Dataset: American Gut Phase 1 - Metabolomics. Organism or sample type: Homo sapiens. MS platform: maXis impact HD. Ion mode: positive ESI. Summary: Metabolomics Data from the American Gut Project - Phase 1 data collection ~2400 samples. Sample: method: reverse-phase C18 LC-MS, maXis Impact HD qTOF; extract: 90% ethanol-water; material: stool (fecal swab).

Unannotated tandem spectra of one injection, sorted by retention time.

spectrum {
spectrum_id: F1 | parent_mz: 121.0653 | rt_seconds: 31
M/Z | intensity
121.0663 | 100
91.0548 | 16
103.0514 | 12
77.0389 | 11
93.0729 | 7
105.0450 | 4
}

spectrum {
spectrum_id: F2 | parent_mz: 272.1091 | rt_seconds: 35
M/Z | intensity
272.1120 | 100
125.1079 | 7
256.0808 | 7
253.1257 | 6
110.1014 | 6
94.0674 | 5
203.0224 | 5
217.0315 | 5
225.1665 | 5
255.2563 | 5
142.0264 | 5
160.0999 | 5
197.9421 | 5
214.0778 | 5
237.1742 | 5
172.0533 | 5
206.1606 | 5
82.0713 | 5
95.0850 | 5
139.0861 | 5
139.0986 | 5
256.1172 | 5
172.0832 | 4
231.9681 | 4
82.9474 | 4
123.1117 | 4
158.0917 | 4
257.2962 | 4
}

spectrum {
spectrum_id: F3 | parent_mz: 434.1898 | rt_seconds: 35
M/Z | intensity
434.1923 | 100
169.0991 | 15
201.0713 | 11
181.1375 | 8
392.1834 | 7
127.0897 | 6
262.0729 | 5
339.0532 | 5
432.2397 | 5
416.1810 | 4
374.1783 | 4
173.1519 | 4
267.1761 | 4
270.8154 | 4
151.0859 | 4
329.8447 | 4
145.0804 | 4
158.0428 | 4
425.1648 | 4
223.1590 | 3
319.1367 | 3
335.1284 | 3
288.1073 | 3
306.1159 | 3
417.1527 | 3
429.7267 | 3
218.0285 | 3
240.1679 | 3
}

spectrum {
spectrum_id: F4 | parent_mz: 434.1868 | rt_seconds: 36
M/Z | intensity
434.1862 | 100
201.0709 | 13
169.0926 | 9
392.1794 | 8
323.1562 | 8
257.2011 | 7
347.1578 | 6
156.0321 | 5
334.1616 | 4
246.1233 | 4
374.1649 | 4
271.0830 | 4
375.2142 | 4
129.1403 | 4
420.1624 | 3
151.0946 | 3
349.0888 | 3
430.7811 | 3
128.1335 | 3
375.9911 | 3
127.0838 | 3
292.0068 | 3
342.1106 | 3
391.2032 | 3
416.1783 | 3
252.0411 | 3
299.0782 | 3
334.0598 | 3
}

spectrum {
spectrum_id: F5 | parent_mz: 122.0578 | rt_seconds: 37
M/Z | intensity
122.0589 | 100
106.0649 | 6
104.0063 | 5
77.0375 | 5
}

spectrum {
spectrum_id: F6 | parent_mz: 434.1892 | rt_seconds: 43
M/Z | intensity
434.1889 | 100
169.0949 | 9
201.0678 | 9
127.0882 | 8
323.1546 | 6
416.1772 | 5
166.0903 | 4
235.0613 | 4
159.0619 | 4
406.1884 | 4
306.1323 | 3
242.1290 | 3
392.1805 | 3
230.0860 | 3
260.1433 | 3
432.2686 | 3
216.9542 | 3
234.1688 | 3
353.1662 | 3
145.0410 | 3
267.1955 | 3
432.1936 | 3
352.0056 | 2
173.1519 | 2
185.0319 | 2
190.0843 | 2
289.1254 | 2
148.0381 | 2
}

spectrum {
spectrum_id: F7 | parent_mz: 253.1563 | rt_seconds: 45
M/Z | intensity
253.1544 | 100
236.1276 | 40
123.0444 | 27
165.0542 | 17
237.1278 | 12
136.0764 | 8
214.0540 | 8
230.9896 | 7
218.9494 | 6
155.0384 | 6
220.0001 | 5
180.0411 | 5
236.0662 | 5
124.0487 | 5
166.0836 | 5
212.0663 | 5
226.0276 | 5
104.1047 | 4
239.0680 | 4
197.1225 | 4
161.9828 | 4
201.0025 | 4
161.0700 | 4
166.0531 | 4
216.9993 | 4
136.0403 | 4
234.1825 | 4
207.1160 | 4
}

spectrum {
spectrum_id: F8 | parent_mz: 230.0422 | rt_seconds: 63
M/Z | intensity
130.0910 | 100
84.0791 | 90
200.0367 | 85
188.9212 | 83
184.0947 | 80
111.0821 | 78
112.0748 | 76
84.0446 | 73
166.0892 | 68
135.0785 | 66
203.1195 | 51
114.0894 | 44
}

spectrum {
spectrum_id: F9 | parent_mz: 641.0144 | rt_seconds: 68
M/Z | intensity
602.0157 | 100
121.9969 | 70
603.0171 | 50
188.0085 | 47
321.8078 | 47
622.0284 | 45
629.5712 | 45
355.0232 | 44
480.5583 | 44
129.9386 | 39
323.0702 | 39
241.0698 | 38
535.9774 | 38
401.1631 | 36
614.8848 | 36
420.9367 | 34
550.8491 | 34
330.9402 | 33
375.1649 | 33
432.1530 | 33
522.0078 | 33
516.0250 | 31
619.9607 | 31
621.9347 | 31
621.9893 | 31
520.0087 | 30
572.9221 | 30
583.1703 | 30
}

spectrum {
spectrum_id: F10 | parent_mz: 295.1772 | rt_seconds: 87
M/Z | intensity
295.1749 | 100
275.1462 | 26
113.0722 | 14
236.0651 | 14
170.0834 | 12
285.0698 | 11
192.1102 | 10
128.1010 | 10
145.0178 | 10
251.0838 | 10
129.1057 | 10
237.0551 | 10
277.1661 | 9
233.2032 | 9
293.0708 | 9
254.0292 | 9
130.0845 | 8
188.1278 | 8
112.0880 | 8
137.0695 | 8
236.1330 | 8
271.0453 | 8
275.0924 | 8
232.9238 | 7
241.0591 | 7
139.0313 | 7
149.0383 | 7
219.1192 | 7
}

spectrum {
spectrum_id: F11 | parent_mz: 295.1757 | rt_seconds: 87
M/Z | intensity
295.1751 | 100
127.1009 | 12
122.0798 | 11
258.1402 | 11
160.0659 | 11
195.0533 | 11
114.1062 | 11
112.0834 | 10
137.0008 | 10
257.1368 | 9
276.1699 | 9
232.0068 | 9
157.0157 | 8
293.1735 | 8
271.0052 | 8
291.0290 | 8
119.0611 | 8
276.9632 | 8
123.0491 | 7
251.0830 | 7
254.0098 | 7
268.0640 | 7
212.0654 | 7
279.2314 | 7
293.0815 | 7
145.0148 | 7
207.1230 | 7
250.9390 | 7
}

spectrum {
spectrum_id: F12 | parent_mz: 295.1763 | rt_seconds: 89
M/Z | intensity
295.1763 | 100
293.1531 | 18
206.1174 | 15
275.1472 | 12
105.1060 | 12
135.0769 | 11
234.0706 | 10
257.1401 | 10
194.0106 | 10
279.0404 | 10
215.0087 | 9
113.0743 | 8
171.1293 | 8
203.9997 | 8
290.8881 | 8
231.8790 | 8
213.9202 | 8
133.0652 | 7
215.0666 | 7
112.0895 | 7
277.1714 | 7
261.1170 | 7
263.0553 | 7
117.0668 | 7
263.1271 | 7
164.0107 | 6
236.1266 | 6
283.0650 | 6
}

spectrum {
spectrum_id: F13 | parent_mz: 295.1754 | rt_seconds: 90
M/Z | intensity
295.1771 | 100
276.1516 | 12
277.1592 | 12
259.1072 | 11
166.0874 | 9
278.1707 | 8
97.9924 | 8
275.1478 | 8
121.0994 | 8
272.8647 | 7
130.0928 | 7
215.0845 | 7
253.1529 | 7
172.9912 | 6
244.8741 | 6
293.2246 | 6
120.0824 | 6
128.1032 | 6
224.1490 | 6
277.1045 | 6
113.0743 | 6
123.0340 | 6
197.1050 | 5
249.0866 | 5
210.9628 | 5
261.1119 | 5
139.1140 | 5
199.0585 | 5
}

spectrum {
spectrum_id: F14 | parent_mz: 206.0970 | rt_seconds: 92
M/Z | intensity
188.0708 | 100
146.0610 | 42
118.0662 | 18
144.0805 | 12
170.0601 | 10
159.0930 | 8
162.1000 | 7
189.0728 | 7
143.0768 | 5
147.0654 | 5
183.9932 | 4
84.8648 | 3
187.1769 | 3
95.0850 | 3
119.0860 | 3
116.0665 | 3
93.0699 | 2
127.0546 | 2
84.9619 | 2
132.0760 | 2
145.0822 | 2
148.1486 | 2
187.0744 | 2
}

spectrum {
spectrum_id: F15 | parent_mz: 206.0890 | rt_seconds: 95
M/Z | intensity
188.0706 | 100
146.0619 | 65
189.0726 | 11
118.0635 | 10
144.0816 | 10
147.0622 | 8
115.0542 | 6
149.1280 | 5
109.1069 | 5
159.0931 | 5
149.0376 | 4
143.0682 | 3
147.0129 | 3
160.0742 | 3
181.9512 | 3
146.0384 | 3
155.0590 | 3
107.0832 | 2
125.9880 | 2
142.0279 | 2
170.0574 | 2
147.0856 | 2
85.0990 | 2
130.0629 | 2
189.0489 | 2
}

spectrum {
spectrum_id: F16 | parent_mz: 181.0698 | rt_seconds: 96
M/Z | intensity
181.0729 | 100
124.0508 | 26
113.9646 | 14
125.0597 | 11
147.0953 | 10
177.9839 | 9
141.9656 | 9
171.0313 | 9
110.0745 | 8
116.9291 | 8
130.0895 | 8
139.9625 | 8
95.9751 | 7
84.9595 | 5
}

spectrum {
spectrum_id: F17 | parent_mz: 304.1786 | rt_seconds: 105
M/Z | intensity
304.1786 | 100
245.1262 | 25
185.1726 | 23
159.1162 | 22
187.1083 | 14
302.1978 | 14
200.9400 | 12
302.1386 | 11
217.1365 | 10
172.1136 | 10
178.9523 | 10
266.9872 | 10
302.0626 | 10
173.0946 | 9
102.0957 | 9
262.9399 | 9
120.0786 | 9
134.0742 | 9
174.0572 | 9
177.9684 | 9
117.0663 | 8
113.0592 | 8
110.0691 | 7
145.0894 | 7
213.1618 | 7
218.1277 | 7
158.1717 | 7
213.0896 | 7
}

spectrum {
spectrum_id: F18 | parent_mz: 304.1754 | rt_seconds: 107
M/Z | intensity
245.1275 | 100
159.1138 | 93
86.0985 | 88
217.1293 | 69
185.1616 | 55
98.0581 | 42
145.0789 | 41
238.1129 | 41
280.0212 | 40
173.0938 | 38
272.9244 | 38
291.0404 | 38
245.0338 | 37
225.1096 | 36
154.0272 | 35
210.1248 | 35
294.1542 | 35
137.0654 | 34
149.1037 | 34
198.0889 | 34
142.0863 | 33
189.0376 | 33
191.0717 | 33
260.1595 | 33
289.0968 | 33
129.9038 | 32
160.1191 | 32
177.0882 | 32
}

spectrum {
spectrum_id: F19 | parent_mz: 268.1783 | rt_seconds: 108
M/Z | intensity
250.1398 | 100
253.1318 | 85
137.0605 | 78
235.1209 | 56
227.0726 | 37
257.0321 | 31
251.1246 | 30
239.0263 | 29
255.0630 | 26
203.0031 | 20
220.1157 | 20
89.0585 | 20
127.0346 | 20
251.1470 | 17
225.8916 | 16
221.1140 | 15
113.0108 | 14
163.0525 | 14
182.1624 | 14
83.0833 | 14
116.0713 | 14
209.1007 | 14
228.0701 | 13
254.9925 | 13
190.1694 | 13
236.0826 | 13
239.1566 | 13
122.0586 | 12
}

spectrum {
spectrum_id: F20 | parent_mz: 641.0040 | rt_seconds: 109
M/Z | intensity
602.0237 | 100
153.0361 | 62
394.9603 | 47
526.0605 | 42
282.9905 | 40
433.7898 | 39
540.9473 | 39
518.7379 | 38
537.9321 | 38
604.1524 | 38
153.1346 | 36
257.0193 | 36
300.0002 | 36
597.0851 | 36
545.0464 | 34
612.6666 | 34
332.1834 | 32
384.8862 | 32
480.2401 | 31
623.0367 | 31
169.9653 | 30
445.9611 | 30
544.6011 | 30
639.2057 | 30
379.1074 | 29
566.8818 | 29
269.9302 | 27
453.9842 | 27
}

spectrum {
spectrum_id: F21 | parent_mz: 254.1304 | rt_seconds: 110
M/Z | intensity
239.1493 | 100
133.0855 | 36
89.0612 | 26
103.0385 | 19
207.1200 | 6
131.0695 | 5
87.0444 | 4
166.0808 | 4
147.0648 | 3
119.0714 | 3
85.1023 | 3
219.1725 | 3
234.1293 | 3
164.0827 | 2
239.0588 | 2
116.0711 | 2
225.8614 | 2
177.0016 | 2
242.0487 | 2
195.1276 | 2
193.9992 | 2
230.9842 | 2
237.1898 | 2
}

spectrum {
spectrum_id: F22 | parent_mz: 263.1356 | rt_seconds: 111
M/Z | intensity
261.1323 | 100
263.1378 | 33
206.1311 | 5
234.0721 | 5
187.0734 | 5
127.0405 | 4
240.1591 | 4
245.2713 | 4
244.1075 | 3
261.0211 | 3
120.0849 | 3
131.0283 | 3
209.1179 | 3
245.8727 | 3
189.0732 | 3
198.0499 | 3
83.0857 | 3
216.1820 | 2
246.0618 | 2
246.0802 | 2
175.0028 | 2
261.1909 | 2
}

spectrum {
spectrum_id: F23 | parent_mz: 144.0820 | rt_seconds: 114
M/Z | intensity
144.0811 | 100
84.9600 | 12
117.9847 | 10
98.0608 | 7
115.0492 | 7
104.0068 | 7
128.0583 | 7
81.0320 | 6
}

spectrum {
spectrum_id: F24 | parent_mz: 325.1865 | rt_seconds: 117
M/Z | intensity
325.1868 | 100
137.0585 | 20
144.0794 | 17
306.1630 | 15
307.1813 | 15
323.1579 | 15
277.1044 | 13
303.3077 | 11
233.0891 | 11
84.0811 | 10
146.0590 | 10
261.1365 | 10
281.1281 | 10
89.0605 | 9
263.1369 | 9
124.0767 | 9
319.0507 | 9
323.1998 | 9
264.1441 | 8
277.7903 | 8
162.0721 | 8
275.0941 | 8
149.0127 | 8
166.0844 | 8
267.0385 | 8
113.0670 | 7
131.0877 | 7
280.1957 | 7
}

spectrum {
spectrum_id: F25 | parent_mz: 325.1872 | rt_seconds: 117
M/Z | intensity
325.1870 | 100
137.0595 | 21
307.1793 | 10
283.1621 | 9
308.1816 | 9
130.0970 | 9
265.1669 | 8
205.0701 | 8
185.1137 | 7
309.1785 | 7
128.0741 | 7
206.9036 | 7
172.1384 | 6
323.1821 | 6
171.0010 | 6
268.7654 | 6
169.9913 | 6
289.0553 | 6
323.1096 | 6
269.9977 | 6
85.0254 | 5
286.9121 | 5
145.0831 | 5
179.8494 | 5
270.1206 | 5
88.0736 | 5
183.1455 | 5
225.1205 | 5
}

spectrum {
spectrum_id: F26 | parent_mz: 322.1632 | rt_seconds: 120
M/Z | intensity
303.1427 | 100
322.1584 | 24
304.1429 | 13
159.0277 | 13
247.1437 | 10
305.1595 | 10
233.0674 | 8
137.0641 | 7
265.1686 | 6
166.0840 | 6
110.0675 | 6
247.0939 | 6
147.1152 | 6
193.0995 | 6
320.6620 | 6
113.0712 | 6
245.1332 | 6
305.1205 | 6
320.1541 | 6
212.1504 | 5
133.0329 | 5
145.0462 | 5
248.9800 | 5
265.9863 | 5
275.1216 | 5
84.0449 | 5
170.0794 | 5
200.1717 | 5
}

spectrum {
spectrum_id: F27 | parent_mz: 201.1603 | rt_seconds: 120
M/Z | intensity
201.1614 | 100
128.1089 | 37
159.1486 | 31
86.0976 | 26
145.1355 | 14
162.1065 | 11
149.0745 | 8
146.1373 | 8
132.0835 | 8
142.1222 | 8
180.0971 | 7
135.9435 | 7
158.9613 | 7
128.9510 | 6
178.1222 | 6
165.0521 | 6
179.1008 | 6
181.9836 | 5
90.9503 | 5
142.0836 | 5
183.1443 | 5
184.0705 | 5
183.0985 | 5
117.9348 | 4
160.1473 | 4
171.9789 | 4
}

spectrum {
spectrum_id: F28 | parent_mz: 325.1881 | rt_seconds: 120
M/Z | intensity
325.1872 | 100
307.1798 | 16
137.0589 | 15
113.0717 | 12
242.0906 | 10
291.1321 | 9
282.1788 | 9
116.0660 | 8
237.1285 | 8
189.0515 | 8
112.0871 | 7
246.1275 | 7
239.1177 | 6
249.1316 | 6
292.1544 | 6
83.0487 | 6
319.0556 | 6
135.0415 | 6
166.0858 | 6
284.1923 | 6
199.1664 | 6
303.0046 | 6
165.0898 | 6
123.0904 | 5
262.1655 | 5
105.0661 | 5
159.0800 | 5
182.0879 | 5
}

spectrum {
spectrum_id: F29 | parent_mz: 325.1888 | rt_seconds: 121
M/Z | intensity
325.1869 | 100
137.0602 | 31
307.1805 | 20
130.0954 | 12
248.1261 | 10
308.1535 | 8
323.1600 | 7
309.2217 | 6
159.0859 | 6
144.0787 | 6
300.0866 | 6
136.0822 | 5
316.6758 | 5
202.1476 | 5
214.1332 | 5
219.0819 | 5
154.0811 | 5
231.0754 | 5
301.0706 | 5
184.0848 | 5
201.1010 | 5
272.1479 | 5
281.0701 | 5
302.9930 | 5
305.0046 | 5
264.1331 | 5
272.9125 | 5
306.1124 | 5
}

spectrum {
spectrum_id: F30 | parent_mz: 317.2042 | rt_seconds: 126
M/Z | intensity
175.0959 | 100
263.1486 | 76
317.2082 | 63
87.0430 | 51
172.1352 | 43
129.1016 | 29
219.1313 | 27
264.1585 | 25
131.0729 | 22
315.1111 | 21
170.7961 | 21
315.2167 | 21
154.1268 | 20
223.1124 | 20
134.9411 | 19
256.1152 | 19
144.0399 | 18
149.0789 | 18
277.8720 | 18
282.1949 | 18
193.0525 | 17
257.0353 | 17
156.0299 | 16
299.1085 | 16
253.1284 | 15
88.0458 | 15
189.0050 | 15
293.0541 | 15
}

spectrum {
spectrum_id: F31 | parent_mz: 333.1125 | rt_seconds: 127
M/Z | intensity
333.1170 | 100
170.0937 | 19
331.2130 | 18
130.0904 | 12
231.0791 | 11
331.1454 | 10
285.1497 | 10
155.0700 | 9
193.0649 | 9
305.1906 | 9
202.0042 | 8
116.0360 | 8
132.0897 | 8
173.1336 | 7
323.1266 | 7
127.0575 | 7
137.0769 | 7
198.0535 | 7
257.0991 | 7
148.0756 | 7
309.1851 | 7
158.9993 | 6
194.0264 | 6
225.0492 | 6
270.1563 | 6
242.1512 | 6
85.1020 | 6
126.0666 | 6
}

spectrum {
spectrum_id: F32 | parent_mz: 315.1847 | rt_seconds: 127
M/Z | intensity
279.1465 | 100
103.0395 | 68
297.1582 | 59
263.1517 | 36
280.1453 | 36
87.0427 | 34
175.0941 | 31
191.0910 | 29
147.0665 | 25
216.1251 | 24
199.1816 | 23
133.0880 | 20
156.0854 | 18
315.1864 | 14
307.1572 | 13
149.0975 | 12
237.1250 | 11
306.7653 | 11
184.0703 | 10
251.1581 | 10
170.1140 | 10
166.0481 | 9
290.1723 | 9
209.0880 | 9
219.1207 | 9
226.0875 | 9
245.1383 | 9
133.0535 | 9
}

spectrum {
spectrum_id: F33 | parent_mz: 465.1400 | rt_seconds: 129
M/Z | intensity
465.1358 | 100
126.0378 | 16
133.0376 | 12
212.1234 | 12
434.8900 | 12
370.9734 | 11
269.9366 | 11
422.1088 | 11
333.1488 | 11
240.0955 | 10
121.0549 | 10
219.0082 | 10
197.0429 | 10
134.9973 | 9
288.1814 | 9
181.0523 | 9
320.1133 | 9
417.9139 | 9
460.2852 | 9
279.0679 | 9
151.0375 | 8
170.0840 | 8
218.9553 | 8
236.1469 | 8
422.0064 | 8
127.1078 | 8
205.1492 | 8
214.1523 | 8
}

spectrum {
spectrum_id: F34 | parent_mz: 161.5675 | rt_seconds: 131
M/Z | intensity
139.0527 | 100
126.0440 | 74
145.0229 | 22
95.0299 | 17
135.0514 | 14
148.0575 | 14
100.0287 | 13
124.9888 | 13
96.0386 | 12
79.0566 | 12
86.0949 | 11
101.0247 | 11
130.0289 | 11
131.0501 | 11
139.9722 | 11
102.9485 | 9
127.0056 | 8
102.9720 | 8
}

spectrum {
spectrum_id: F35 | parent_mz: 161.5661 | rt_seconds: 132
M/Z | intensity
139.0537 | 100
126.0447 | 35
148.0602 | 27
117.0390 | 22
113.0376 | 15
100.9875 | 12
105.0744 | 11
126.0160 | 9
145.0193 | 8
129.0406 | 8
109.0523 | 7
135.0519 | 7
84.9580 | 6
119.0002 | 6
141.0376 | 6
119.0754 | 6
82.9777 | 5
139.9829 | 5
88.9901 | 5
}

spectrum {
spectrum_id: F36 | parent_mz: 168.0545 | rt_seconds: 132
M/Z | intensity
168.0547 | 100
84.9608 | 22
145.0163 | 18
155.0465 | 6
116.0975 | 5
165.0642 | 5
84.9288 | 4
126.0480 | 4
117.0402 | 4
135.0515 | 4
160.0532 | 4
130.0592 | 4
160.0789 | 3
125.9659 | 3
150.0646 | 3
139.0487 | 2
140.0131 | 2
140.0578 | 2
}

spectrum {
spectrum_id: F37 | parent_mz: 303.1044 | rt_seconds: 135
M/Z | intensity
303.1054 | 100
178.1158 | 28
301.1335 | 23
144.1037 | 23
127.0399 | 22
251.1613 | 22
275.1056 | 22
276.1436 | 22
262.9888 | 22
102.0577 | 21
171.0799 | 20
89.0600 | 19
171.9802 | 19
176.1082 | 19
217.1395 | 19
170.0345 | 19
232.9593 | 19
84.0799 | 18
116.0675 | 18
175.0873 | 18
286.9781 | 18
149.0610 | 17
275.1581 | 17
284.1833 | 17
284.1258 | 17
162.0903 | 16
171.1069 | 16
185.0042 | 16
}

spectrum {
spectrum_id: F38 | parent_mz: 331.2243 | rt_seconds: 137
M/Z | intensity
329.1345 | 100
279.0987 | 93
233.0866 | 23
211.0725 | 21
253.1171 | 20
299.1196 | 18
280.1007 | 17
207.0763 | 12
205.0972 | 9
283.1280 | 8
235.1082 | 8
187.0862 | 8
186.1528 | 8
226.0961 | 8
163.0873 | 7
196.0853 | 7
161.0721 | 7
176.0981 | 7
331.2227 | 7
266.1315 | 7
165.0674 | 6
247.1071 | 6
234.0992 | 6
225.0893 | 6
263.1487 | 6
284.1360 | 6
195.0780 | 5
208.0822 | 5
}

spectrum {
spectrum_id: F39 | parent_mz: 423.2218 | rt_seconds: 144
M/Z | intensity
423.2226 | 100
405.1776 | 33
182.0772 | 16
227.0671 | 14
83.0503 | 12
142.0557 | 10
389.1739 | 10
192.0697 | 9
218.9314 | 9
279.1433 | 9
318.7505 | 9
379.1927 | 9
268.0959 | 9
315.6752 | 9
300.0647 | 8
421.6886 | 8
171.1564 | 8
198.0951 | 8
86.0938 | 8
376.1502 | 8
413.1131 | 8
376.0103 | 8
191.1198 | 7
269.1280 | 7
283.0792 | 7
341.1376 | 7
347.1222 | 7
130.0842 | 7
}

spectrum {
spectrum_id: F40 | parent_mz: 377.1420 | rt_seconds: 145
M/Z | intensity
377.1458 | 100
319.1378 | 19
228.1358 | 13
295.1960 | 10
132.1017 | 9
235.0827 | 9
112.9390 | 9
207.0616 | 9
318.9832 | 9
314.9896 | 8
366.4168 | 8
213.1272 | 7
83.0499 | 7
199.1686 | 7
157.0723 | 7
360.1517 | 7
173.0410 | 7
249.1171 | 7
287.1658 | 7
336.0535 | 7
337.6902 | 7
161.1060 | 6
163.0610 | 6
168.0266 | 6
268.1315 | 6
295.1493 | 6
118.0896 | 6
147.1164 | 6
}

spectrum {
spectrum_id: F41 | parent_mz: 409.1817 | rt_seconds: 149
M/Z | intensity
407.1896 | 100
409.1827 | 46
349.1847 | 5
136.0773 | 2
}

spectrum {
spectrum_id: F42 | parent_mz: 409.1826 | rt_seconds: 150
M/Z | intensity
407.1886 | 100
409.1858 | 16
349.1823 | 10
350.1852 | 2
}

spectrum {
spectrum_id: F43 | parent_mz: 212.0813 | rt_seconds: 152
M/Z | intensity
212.0836 | 100
161.0655 | 28
183.0786 | 21
174.0728 | 11
138.1165 | 9
152.0810 | 9
132.0522 | 9
90.0616 | 7
86.0975 | 7
168.0606 | 7
123.0643 | 6
130.9914 | 6
113.0949 | 6
192.9300 | 6
94.0751 | 6
208.0638 | 6
131.0865 | 6
195.1203 | 5
126.0370 | 5
155.0426 | 5
162.0058 | 5
130.0508 | 5
189.0440 | 5
154.0796 | 4
175.1157 | 4
187.9630 | 4
156.0078 | 4
137.0607 | 4
}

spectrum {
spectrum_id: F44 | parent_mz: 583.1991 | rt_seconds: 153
M/Z | intensity
583.2037 | 100
463.2540 | 25
558.0258 | 17
567.2781 | 10
581.3406 | 10
483.2589 | 9
283.0615 | 9
565.2377 | 9
453.5294 | 8
130.0840 | 8
548.2318 | 8
198.0446 | 8
453.0186 | 8
580.1680 | 8
477.2965 | 8
513.1204 | 8
231.1139 | 7
536.1014 | 7
376.9475 | 7
448.1174 | 7
253.0901 | 7
311.1814 | 7
316.1253 | 7
503.3041 | 7
581.6367 | 7
154.1251 | 7
197.0825 | 7
243.1141 | 7
}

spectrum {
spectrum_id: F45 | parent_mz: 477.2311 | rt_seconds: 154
M/Z | intensity
477.2302 | 100
404.1592 | 8
393.2279 | 7
140.9038 | 6
183.0571 | 6
459.2352 | 5
474.2323 | 5
475.2686 | 5
429.2066 | 5
461.2290 | 5
247.1287 | 5
394.1696 | 4
311.9890 | 4
475.1669 | 4
339.1411 | 4
197.1029 | 4
208.8736 | 4
211.9436 | 4
281.0688 | 4
282.9070 | 4
231.0683 | 4
242.1119 | 4
84.0826 | 4
372.2184 | 4
133.0486 | 4
185.1063 | 4
356.1481 | 4
441.1003 | 4
}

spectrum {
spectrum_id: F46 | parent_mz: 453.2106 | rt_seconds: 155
M/Z | intensity
451.2159 | 100
453.2117 | 67
120.0824 | 2
372.1623 | 2
}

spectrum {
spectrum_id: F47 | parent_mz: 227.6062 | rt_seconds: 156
M/Z | intensity
205.0935 | 100
161.0660 | 80
207.0561 | 48
145.0184 | 48
189.0449 | 43
183.0788 | 38
174.0736 | 25
163.0285 | 21
130.0453 | 10
126.0451 | 10
152.0592 | 9
84.0771 | 7
181.0390 | 7
206.0915 | 6
208.0584 | 6
118.0613 | 6
190.0495 | 6
182.9541 | 6
186.0635 | 5
205.0342 | 5
221.0702 | 5
208.8133 | 5
164.0247 | 5
197.1180 | 5
204.9687 | 5
139.0534 | 4
225.0341 | 4
154.0565 | 4
}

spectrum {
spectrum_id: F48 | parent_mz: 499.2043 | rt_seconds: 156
M/Z | intensity
453.2028 | 100
497.2556 | 29
454.2069 | 26
233.0738 | 20
277.0951 | 19
207.0543 | 15
409.1786 | 9
479.2462 | 8
163.0233 | 6
189.0394 | 6
303.1202 | 5
480.2541 | 5
340.1288 | 5
365.1505 | 5
197.1389 | 5
251.0772 | 4
145.0179 | 4
453.1254 | 4
230.0822 | 4
380.9938 | 4
455.2028 | 4
319.1277 | 3
410.1776 | 3
437.5061 | 3
384.2221 | 3
192.0528 | 3
496.2151 | 3
86.0980 | 3
}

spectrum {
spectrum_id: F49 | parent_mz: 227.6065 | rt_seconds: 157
M/Z | intensity
205.0918 | 100
161.0655 | 64
145.0172 | 37
183.0790 | 37
207.0551 | 27
189.0455 | 23
206.0946 | 14
181.0419 | 13
174.0756 | 12
139.0531 | 11
163.0310 | 9
209.1163 | 7
191.0484 | 6
152.0582 | 6
124.9943 | 6
120.0851 | 5
205.0379 | 5
183.1258 | 4
159.0312 | 4
196.0938 | 4
130.0471 | 4
130.9972 | 4
216.0848 | 4
157.0159 | 4
128.9528 | 3
131.0509 | 3
171.0314 | 3
124.0800 | 3
}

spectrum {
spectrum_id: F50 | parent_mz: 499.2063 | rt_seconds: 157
M/Z | intensity
453.1969 | 100
497.2584 | 52
454.2060 | 28
479.2516 | 21
251.0766 | 15
233.0683 | 15
145.0181 | 13
189.0445 | 11
215.1382 | 10
163.0304 | 8
268.1170 | 8
221.0678 | 7
303.1116 | 7
409.1740 | 7
259.0832 | 7
277.1052 | 7
221.0127 | 6
217.1173 | 6
369.1676 | 6
496.2958 | 6
131.0928 | 5
295.3536 | 5
314.1827 | 5
355.9349 | 5
357.6511 | 5
207.0527 | 5
385.2448 | 5
411.7016 | 5
}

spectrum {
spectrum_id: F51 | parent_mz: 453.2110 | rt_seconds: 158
M/Z | intensity
451.2152 | 100
453.2130 | 12
393.2103 | 11
394.2109 | 3
}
